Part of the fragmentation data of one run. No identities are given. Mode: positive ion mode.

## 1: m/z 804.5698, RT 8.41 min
```
81.0312=24
99.0792=36
101.0951=65
115.0753=32
117.0896=93
157.1205=38
175.1334=92
186.1245=80
215.1454=90
233.1748=23
235.1604=25
244.1660=100
273.1856=89
302.2080=71
302.7094=23
313.1967=21
331.2240=56
360.2472=26
389.2519=74
447.2934=71
448.3012=22
505.3366=69
506.3347=25
561.3583=23
563.3754=56
564.3822=23
621.4229=60
622.4226=31
677.4413=22
679.4592=61
737.5017=38
738.5085=27
795.5444=29
796.5482=35
800.5370=26
801.0355=24
```

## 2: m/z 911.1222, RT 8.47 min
```
87.0443=1
99.0808=2
108.0861=1
115.0741=1
117.0894=3
137.1096=1
159.1381=1
175.1340=4
226.1661=1
233.1728=2
244.1659=1
273.1852=1
291.2156=1
302.1961=1
302.7101=1
313.1967=1
320.2536=1
324.2150=1
331.2133=1
349.2630=1
389.2570=1
433.2739=1
447.2900=1
477.3106=1
621.4164=1
665.4265=1
679.4620=1
709.4302=1
837.5717=1
907.6027=1
907.6663=5
908.1453=4
908.6478=4
909.1434=2
909.6105=7
911.1238=100
```

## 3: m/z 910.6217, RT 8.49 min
```
87.0426=1
89.0606=1
99.0795=1
101.0956=1
108.0879=1
115.0743=1
117.0889=2
133.0872=1
157.1268=1
175.1331=3
204.1502=1
215.1507=1
233.1757=3
244.1652=1
253.1917=1
288.1947=1
302.2094=1
320.7402=1
378.2901=1
403.2242=1
447.2950=1
563.3782=1
607.4105=1
621.4212=1
709.4681=1
814.5614=1
816.0495=1
822.5821=1
823.0435=1
823.5505=1
837.5706=2
866.0858=1
907.6469=4
908.1482=5
908.6404=4
910.6200=100
```

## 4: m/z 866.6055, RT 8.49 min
```
99.0809=3
101.0952=5
108.0856=4
115.0744=6
117.0904=10
137.1043=3
157.1223=3
159.1349=2
166.1278=2
175.1318=11
176.1365=1
204.1546=4
205.1411=1
215.1516=2
224.1677=2
233.1741=12
262.1931=3
273.1777=2
277.2011=1
291.2161=5
292.2199=2
320.2401=4
349.2584=3
389.2586=1
407.2988=2
447.2947=2
563.3777=2
786.5369=1
814.5417=3
815.0547=2
863.6077=4
863.6437=6
864.1175=5
864.6209=8
865.0792=2
866.5952=100
```

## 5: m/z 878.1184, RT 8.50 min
```
99.0802=40
101.0948=50
115.0765=33
117.0885=100
157.1224=37
175.1331=40
186.1229=32
201.1281=28
215.1429=56
230.1495=27
233.1736=28
237.1572=38
244.1656=63
259.1696=27
273.1829=27
288.1934=31
302.2056=55
331.2281=52
389.2485=30
433.2883=29
447.2952=37
477.3023=35
505.3401=33
563.3775=38
593.3861=33
621.4169=53
651.4301=46
665.4420=32
709.4675=38
723.4907=33
737.5049=43
767.5096=29
795.5426=42
826.5569=35
874.0862=92
874.5808=88
```

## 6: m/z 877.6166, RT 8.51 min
```
87.0446=24
99.0799=52
101.0969=34
117.0914=78
157.1229=24
175.1330=55
186.1241=50
215.1462=27
230.1516=25
233.1780=39
237.1603=26
259.1743=40
273.1876=58
302.2074=52
317.2116=31
389.2597=26
419.2597=42
447.2956=49
477.3085=27
491.3251=26
505.3362=32
535.3438=37
561.3691=25
563.3770=30
593.3846=25
607.4078=30
621.4189=55
651.4302=37
679.4572=40
709.4694=34
737.5059=27
767.5076=32
825.5481=31
873.5817=61
874.0862=100
874.5948=68
```

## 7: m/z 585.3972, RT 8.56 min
```
81.0306=5
87.0419=2
99.0801=3
101.0979=2
108.0862=13
115.0735=4
117.0916=9
137.1053=5
157.1062=2
157.1211=3
166.1245=5
175.1341=10
177.1244=2
185.1170=2
186.1217=4
195.1464=5
195.8011=2
196.1412=2
215.1474=7
224.1651=2
233.1740=5
235.1561=2
253.1955=2
264.1812=2
267.1755=2
273.1872=2
291.2166=2
313.2011=2
375.2328=2
389.2533=5
447.2945=2
505.3319=2
563.3781=3
582.4053=2
583.4503=2
585.3920=100
```

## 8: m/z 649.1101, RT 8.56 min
```
81.0315=35
99.0779=39
108.0859=91
109.0905=23
115.0734=67
117.0902=100
130.0994=26
133.0837=20
137.1047=62
157.1198=44
166.1263=54
175.1337=67
186.1221=42
195.8108=20
204.1535=40
215.1467=23
233.1760=53
234.1426=17
237.1602=23
264.1811=19
291.2194=22
384.2612=21
389.2522=34
391.2337=27
447.2852=24
449.2859=20
503.3279=20
541.3883=21
621.4147=19
622.4286=20
645.4416=17
645.4922=79
646.4818=49
647.1109=22
647.4307=41
```

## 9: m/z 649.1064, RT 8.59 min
```
87.0425=3
89.0579=2
99.0811=5
101.0934=3
108.0844=6
117.0891=8
137.1046=5
151.0823=2
157.1208=2
161.1175=3
166.1267=4
175.1305=6
195.1519=2
195.8086=2
197.1175=2
215.1470=2
233.1727=3
244.1655=3
273.1858=2
277.1805=2
291.2159=3
302.2062=3
313.1974=2
361.2141=2
377.2193=2
389.2501=2
391.2288=2
463.2858=2
505.3401=2
506.3362=2
563.3783=2
621.4240=3
645.4880=3
646.4857=2
647.4526=4
649.1016=100
```

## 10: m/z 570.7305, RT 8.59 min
```
79.0644=11
81.0308=37
87.0425=13
99.0815=26
108.0854=100
115.0763=23
117.0900=77
118.0930=16
137.1058=40
157.1221=18
166.1276=30
175.1307=34
176.1343=13
179.1164=17
186.1226=29
195.1468=40
195.8018=27
204.1532=15
208.1370=14
214.1315=11
215.1461=32
233.1761=32
244.1652=12
273.1876=16
291.2156=16
375.2372=14
389.2540=17
429.2794=11
433.2786=14
447.2918=20
487.3293=15
491.3158=18
503.3185=11
505.3369=40
549.3684=11
563.3684=13
```

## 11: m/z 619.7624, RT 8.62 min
```
81.0299=10
87.0425=12
99.0785=12
108.0860=25
117.0894=29
137.1062=13
175.1313=15
186.1247=13
186.9617=16
195.1480=10
225.9316=11
229.9218=11
233.1720=11
245.9378=27
247.9317=25
248.9160=12
267.9431=16
269.9361=11
274.9341=11
287.9475=19
289.9427=22
329.9544=18
331.9514=23
351.9556=13
389.2513=10
393.9728=21
413.9756=22
455.9893=29
457.9834=11
475.9922=33
477.9878=47
478.9803=10
505.3385=10
540.0051=100
541.0063=11
558.0118=32
```

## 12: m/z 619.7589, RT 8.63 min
```
108.0854=12
115.0744=8
117.0900=14
137.1070=7
175.1317=11
227.9259=7
233.1747=6
243.9408=11
244.9261=6
245.9349=18
246.9199=7
247.9300=9
265.9412=6
267.9390=6
269.9368=9
285.9529=7
287.9464=12
288.9290=8
289.9427=18
290.9247=6
291.9400=7
311.9471=10
329.9592=9
331.9522=23
351.9585=11
373.9649=6
393.9720=17
413.9745=14
415.9687=6
455.9826=11
475.9911=17
477.9897=22
540.0081=44
558.0150=19
617.4393=6
619.7515=100
```

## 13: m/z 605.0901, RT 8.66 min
```
81.0303=18
87.0429=57
99.0786=39
101.0774=24
103.0756=16
108.0846=100
115.0763=42
117.0895=95
137.1054=83
157.1089=23
159.1208=15
166.1298=39
175.1331=75
177.1214=18
179.1172=20
186.1222=23
195.1470=31
195.8016=26
206.1460=17
215.1478=47
224.1677=41
233.1744=58
234.1792=15
247.8292=22
273.1900=23
349.2543=19
361.2165=17
389.2542=42
417.2726=16
419.2642=21
433.2775=15
447.2950=34
487.3362=16
505.3365=33
563.3766=22
603.3757=17
```

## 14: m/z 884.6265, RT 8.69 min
```
99.0794=42
101.0958=27
117.0899=63
157.1229=24
175.1335=71
186.1229=35
215.1474=27
233.1739=30
237.1558=26
244.1667=39
266.1761=27
273.1877=38
302.2110=37
302.7095=25
331.2241=22
389.2493=36
433.2828=22
447.2961=31
491.3164=25
503.3227=26
505.3390=29
563.3797=35
619.4005=26
621.4175=42
665.4478=22
679.4606=32
723.4827=27
737.5106=21
781.5291=18
795.5443=25
839.5789=21
880.5922=89
881.0928=100
881.5973=86
882.0936=24
882.6133=32
```

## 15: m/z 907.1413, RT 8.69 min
```
99.0811=44
101.0955=51
115.0735=31
117.0899=100
157.1192=29
175.1337=57
215.1470=25
233.1722=42
244.1646=40
273.1850=52
302.2081=52
317.2100=25
331.2273=35
361.2220=25
447.2939=59
477.3063=26
505.3376=45
535.3441=49
549.3616=27
563.3759=36
593.3875=29
607.4084=34
621.4164=45
651.4251=38
652.4397=24
665.4416=27
679.4595=32
709.4689=60
737.5074=28
767.5099=35
825.5539=38
883.5907=31
902.6126=31
903.1016=63
903.6073=80
904.1088=36
```

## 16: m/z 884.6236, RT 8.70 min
```
99.0790=53
101.0948=49
115.0735=33
117.0898=77
157.1214=36
159.1396=29
175.1313=55
186.1254=37
215.1451=39
233.1730=41
244.1655=49
266.1786=40
273.1882=62
291.2177=26
295.1992=30
302.2086=59
302.7086=28
389.2573=51
447.2932=60
491.3195=25
505.3366=39
549.3625=26
563.3809=69
607.4002=40
621.4158=48
665.4434=39
679.4564=53
723.4852=55
737.4991=41
795.5401=35
839.5735=28
853.5941=29
880.5914=77
881.0919=100
881.6218=86
882.6368=45
```

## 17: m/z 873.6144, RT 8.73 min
```
87.0430=39
99.0797=47
101.0965=25
108.0869=19
115.0734=35
117.0902=88
137.1057=29
157.1188=25
159.1393=13
166.1274=13
173.1152=15
175.1336=87
186.1229=15
195.1483=15
197.1425=17
204.1530=23
226.1661=25
233.1731=100
255.1893=16
262.1937=26
271.1946=11
284.2078=18
284.7133=11
291.2136=42
291.7188=25
331.2198=11
349.2616=14
367.2688=10
400.2890=10
407.3015=13
737.5060=14
844.5844=11
845.0724=11
870.5866=12
871.1277=33
871.6277=25
```

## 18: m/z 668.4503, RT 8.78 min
```
81.0297=2
87.0452=4
99.0793=3
101.0736=1
101.0953=3
108.0844=4
115.0728=4
117.0907=9
133.0849=2
157.1201=2
161.1139=2
166.1273=2
175.1324=8
186.1228=3
195.1486=2
233.1750=4
235.1630=3
244.1657=2
253.1929=1
257.8337=1
291.2214=2
371.2469=1
383.2684=1
389.2483=2
447.2923=2
449.2716=1
503.3260=2
505.3364=2
563.3717=2
621.4196=2
665.4392=1
666.4602=3
666.7969=1
668.4464=100
```

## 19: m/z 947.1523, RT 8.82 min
```
99.0797=1
101.0940=2
115.0754=3
117.0898=1
157.1201=2
175.1316=3
204.1557=1
213.1516=1
231.1617=1
233.1793=2
244.1655=1
262.1926=1
264.1776=1
291.2121=1
324.2301=1
329.2425=1
621.4172=1
677.4478=1
679.4577=1
721.4878=1
767.5067=1
860.0947=1
866.6309=1
872.6010=1
873.5963=4
874.1040=4
874.6062=2
902.1232=1
943.1510=1
943.5780=1
943.6729=1
944.1711=3
944.6771=5
945.1828=3
945.6368=8
947.1512=100
```

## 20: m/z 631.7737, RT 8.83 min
```
81.0313=21
87.0436=17
99.0797=52
101.0977=22
108.0857=67
115.0743=52
117.0896=100
137.1056=24
157.1207=18
175.1325=100
186.1252=16
233.1757=61
234.1761=14
243.1599=31
247.8303=23
248.1629=13
257.8339=20
258.1664=15
267.1766=19
273.1852=20
291.2155=20
380.2437=18
389.2552=28
409.2660=19
419.2629=14
438.2912=19
447.2950=24
453.2913=19
467.8028=14
477.3027=14
482.3160=15
563.3749=17
628.7485=31
629.0815=50
629.4233=30
629.4902=33
```

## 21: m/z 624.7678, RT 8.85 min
```
108.0845=2
117.0900=3
175.1338=2
243.9404=2
245.9363=4
287.9464=2
290.9239=2
331.9518=3
393.9688=2
455.9906=2
475.9899=3
477.9883=3
540.0056=9
558.0159=3
622.0287=100
623.0330=17
```

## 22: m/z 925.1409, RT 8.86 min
```
99.0805=2
101.0946=2
108.0866=2
116.0794=1
117.0921=5
137.1043=1
157.1234=2
159.1342=2
166.1263=1
175.1325=6
176.1378=1
204.1527=1
215.1595=1
231.1534=1
233.1715=5
234.1777=1
255.1855=1
262.1965=2
291.2177=2
320.2387=1
349.2599=1
407.2837=1
491.3210=1
561.3704=1
621.4148=1
679.4641=1
853.5814=1
872.5952=2
873.0900=1
921.1486=1
922.0117=2
922.1558=3
922.6480=3
923.1544=3
923.6328=15
925.1376=100
```

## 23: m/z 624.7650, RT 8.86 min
```
108.0855=2
117.0903=2
175.1319=2
245.9355=4
247.9322=2
269.9364=2
274.9310=2
287.9472=2
289.9439=2
331.9518=3
393.9720=4
413.9757=2
455.9884=2
475.9940=3
477.9915=3
540.0054=8
558.0157=3
622.0292=100
623.0317=17
624.7574=15
```

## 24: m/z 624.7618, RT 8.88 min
```
117.0904=2
245.9359=2
247.9313=2
331.9520=2
393.9691=3
413.9788=2
455.9875=2
475.9935=3
477.9884=3
540.0058=8
558.0167=4
622.0283=100
623.0317=17
624.7566=17
```

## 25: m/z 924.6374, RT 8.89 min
```
87.0449=1
99.0790=1
101.0940=1
115.0736=1
117.0902=3
157.1218=1
159.1383=1
166.1288=1
175.1328=4
186.1251=1
204.1560=1
233.1742=3
244.1669=1
253.1902=1
262.1919=1
291.2153=1
320.2373=1
331.2184=1
347.2396=1
349.2580=1
407.3023=1
447.2897=1
465.3382=1
483.3574=1
677.4405=1
679.4567=1
781.5292=1
795.5305=1
837.5654=1
921.1528=1
921.6620=1
922.0046=1
922.1665=4
922.6605=4
924.6353=100
```

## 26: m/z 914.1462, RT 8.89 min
```
81.0307=30
99.0796=51
101.0952=39
115.0751=34
117.0915=76
175.1317=100
197.1118=37
233.1724=50
244.1659=70
273.1845=53
302.2063=74
324.2188=49
331.2263=43
360.2460=30
389.2624=40
447.2910=31
491.3230=34
505.3352=74
563.3780=63
564.3787=36
607.4016=42
619.4066=35
621.4168=62
665.4450=43
677.4428=53
679.4627=65
680.4592=40
723.4861=34
737.5056=53
795.5444=63
839.5692=35
853.5913=39
897.6111=41
909.6168=30
910.1166=98
910.6119=45
```

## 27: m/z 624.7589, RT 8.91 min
```
117.0891=2
245.9359=3
246.9203=3
247.9314=3
269.9385=2
287.9475=3
331.9526=3
393.9698=4
413.9797=3
455.9877=2
475.9947=3
477.9877=3
540.0039=9
558.0167=4
622.0290=100
623.0310=19
624.7550=21
```

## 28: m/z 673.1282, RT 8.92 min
```
87.0445=7
89.0564=3
99.0783=4
101.0968=4
108.0858=11
115.0737=3
117.0905=10
137.1086=4
166.1280=4
175.1328=9
185.1158=3
186.1229=2
195.1439=2
215.1490=4
233.1684=5
302.2075=4
389.2447=2
433.2742=3
447.2938=3
449.2658=3
463.2887=2
491.3174=2
505.3317=4
549.3602=2
561.3694=3
563.3652=2
607.4088=2
621.4092=2
624.4164=2
638.4236=2
669.4494=2
670.4476=3
670.7814=2
671.4719=3
673.1188=100
```

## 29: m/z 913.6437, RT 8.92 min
```
81.0306=28
99.0793=33
101.0949=50
115.0759=30
117.0897=69
157.1212=35
175.1344=62
186.1247=34
215.1435=45
233.1754=31
244.1671=36
273.1866=38
302.2086=67
302.7094=31
331.2297=29
389.2550=34
447.2953=55
491.3187=27
505.3400=39
549.3619=34
563.3775=45
607.3998=28
621.4166=35
665.4450=39
679.4556=61
723.4879=41
737.5013=33
781.5282=40
795.5464=33
839.5697=29
853.5768=25
909.6094=100
910.1152=67
910.6151=34
911.6216=31
913.6332=26
```

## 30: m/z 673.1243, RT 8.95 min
```
81.0301=2
87.0443=4
99.0804=5
101.0961=2
108.0849=5
115.0733=4
117.0907=5
133.0870=2
137.1088=5
157.1252=5
166.1306=2
175.1307=5
186.1218=2
197.1140=2
206.1414=2
233.1733=4
244.1611=3
389.2529=3
406.2487=2
419.2641=2
447.2877=3
460.2981=2
503.3187=2
505.3285=2
563.3765=2
623.4071=2
637.4200=2
651.4269=2
670.4594=2
671.1343=2
671.4811=2
673.1208=100
```

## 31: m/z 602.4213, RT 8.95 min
```
81.0311=45
87.0432=17
99.0793=35
108.0843=38
115.0761=27
117.0900=100
137.1032=21
157.1240=19
166.1266=20
175.1322=82
186.1229=17
215.1439=30
233.1742=63
244.1642=24
247.8281=47
248.1607=26
267.1752=32
273.1878=33
291.2186=18
302.2080=31
351.2256=18
380.2508=28
389.2529=30
409.2659=32
411.3614=51
412.3667=22
437.2794=22
438.2874=40
438.7920=19
445.2737=17
447.2896=44
467.3094=33
467.8057=22
496.3298=24
505.3430=21
525.3524=19
```

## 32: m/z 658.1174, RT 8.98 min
```
87.0446=3
99.0794=8
101.0943=3
103.0761=2
108.0845=9
115.0759=9
117.0901=15
137.1049=7
157.1185=6
159.1368=2
166.1261=6
175.1324=9
177.1228=3
186.1235=2
195.1505=2
206.1411=2
215.1501=5
233.1734=8
244.1661=5
247.8261=2
273.1863=6
331.2265=2
389.2543=3
405.2437=3
447.2937=4
491.3110=2
505.3372=2
561.3572=2
563.3807=2
655.4595=2
656.4592=2
658.1100=100
```

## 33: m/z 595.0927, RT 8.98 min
```
81.0306=27
87.0416=11
99.0791=45
101.0945=24
108.0852=68
115.0753=25
117.0901=100
137.1058=47
157.1229=27
166.1262=36
175.1315=61
185.1150=18
186.1219=42
195.1465=49
195.8037=44
196.1384=24
204.1527=11
206.1384=19
215.1486=47
233.1751=43
244.1636=19
255.1550=10
273.1851=18
291.2151=11
302.2077=15
349.2557=10
360.2489=9
389.2509=29
411.3604=22
447.2917=27
487.3222=9
503.3180=15
505.3334=32
561.3603=13
563.3749=21
564.3845=11
```

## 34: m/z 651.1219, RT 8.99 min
```
87.0415=23
99.0792=16
101.0957=16
108.0844=23
115.0741=30
117.0899=100
137.1049=17
157.1227=38
175.1326=52
176.1375=17
186.1259=21
215.1499=16
233.1757=42
243.1570=19
257.8291=18
291.2144=15
325.2186=15
331.2088=14
366.2318=16
389.2537=19
419.2642=15
424.2880=16
447.2964=20
453.2961=17
482.3138=22
482.8181=22
505.3366=18
511.3362=21
540.3542=21
621.4182=18
648.0952=46
648.4319=71
648.7589=32
649.1034=25
649.4344=22
649.4670=18
```

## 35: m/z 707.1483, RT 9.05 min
```
83.0841=2
99.0784=3
108.0861=4
117.0901=10
137.1066=3
157.1228=7
166.1245=8
175.1307=8
201.1495=2
206.1423=2
215.1498=5
233.1735=5
255.1574=3
273.1839=2
291.2105=2
340.2281=2
391.2262=3
409.2610=2
457.3130=2
463.2847=2
487.3244=2
503.3209=3
505.3324=2
507.3326=3
658.4501=4
658.7803=3
703.4709=6
704.4908=4
704.9807=3
705.1454=3
705.4882=12
707.1434=100
```

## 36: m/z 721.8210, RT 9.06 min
```
87.0448=3
99.0792=5
103.0748=2
108.0856=4
115.0762=4
117.0914=9
157.1232=2
166.1257=8
175.1338=4
195.1492=2
208.1402=3
215.1390=3
233.1760=7
273.1826=3
389.2489=5
424.2740=2
503.3162=2
563.3696=2
577.3873=2
663.1149=3
679.4528=2
718.4530=2
719.1366=2
719.4964=3
719.8351=4
719.9976=2
720.1686=5
721.8186=100
```

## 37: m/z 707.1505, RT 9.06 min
```
99.0796=8
101.0939=3
108.0853=5
115.0736=5
117.0900=9
137.1041=2
157.1235=4
166.1298=2
175.1333=6
186.1218=2
208.1373=2
215.1498=3
233.1725=7
255.1532=2
263.1863=2
281.8555=2
291.2154=2
388.2428=2
389.2548=2
435.2638=2
445.2756=3
447.2912=3
505.2806=2
505.3300=3
506.3344=2
607.3979=2
658.7968=2
679.4556=2
704.1249=2
704.4378=2
704.4735=2
705.1635=3
705.4924=5
707.1437=100
```

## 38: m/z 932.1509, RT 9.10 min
```
87.0446=1
99.0790=3
101.0940=1
108.0834=2
115.0770=3
117.0891=6
137.1054=2
157.1241=1
159.1386=1
166.1240=1
175.1315=6
176.1343=1
195.1489=1
197.1454=2
233.1737=4
255.1877=2
262.1948=3
273.1912=1
291.2147=3
291.7241=1
331.2290=2
349.2581=2
378.2807=1
447.2949=1
621.4098=1
796.5510=1
853.5829=1
902.6121=1
903.1389=1
928.1595=2
928.6563=2
929.1613=2
929.6732=5
930.1378=4
930.6375=24
932.1454=100
```

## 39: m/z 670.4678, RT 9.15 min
```
81.0307=20
87.0450=28
99.0812=22
103.0744=22
108.0853=49
115.0742=27
117.0889=67
118.0957=21
137.1049=30
157.1226=35
166.1265=23
175.1335=100
186.1226=26
233.1731=58
238.8221=19
243.1595=25
267.1766=29
277.1763=22
282.1872=22
302.2123=18
335.2195=18
361.2233=18
408.2611=20
438.2883=19
447.2936=31
460.3039=24
482.3193=19
496.3197=28
505.3319=22
511.3374=24
547.3598=21
563.3814=23
667.4391=67
667.7775=52
668.1136=61
668.4467=54
```

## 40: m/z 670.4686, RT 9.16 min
```
81.0303=37
87.0425=20
99.0789=74
101.0944=27
108.0850=46
115.0740=24
117.0902=100
137.1046=21
157.1186=30
166.1276=36
175.1319=77
233.1751=32
243.1596=23
244.1656=42
247.8327=20
248.1595=20
267.1742=41
273.1918=23
291.2138=22
380.2432=30
389.2498=24
402.2567=24
409.2595=34
438.2878=35
438.7880=23
447.2977=41
453.2900=40
453.7874=21
460.2990=33
467.3138=22
482.3095=20
505.3330=25
667.4457=40
667.7767=62
668.1094=60
668.4599=28
```
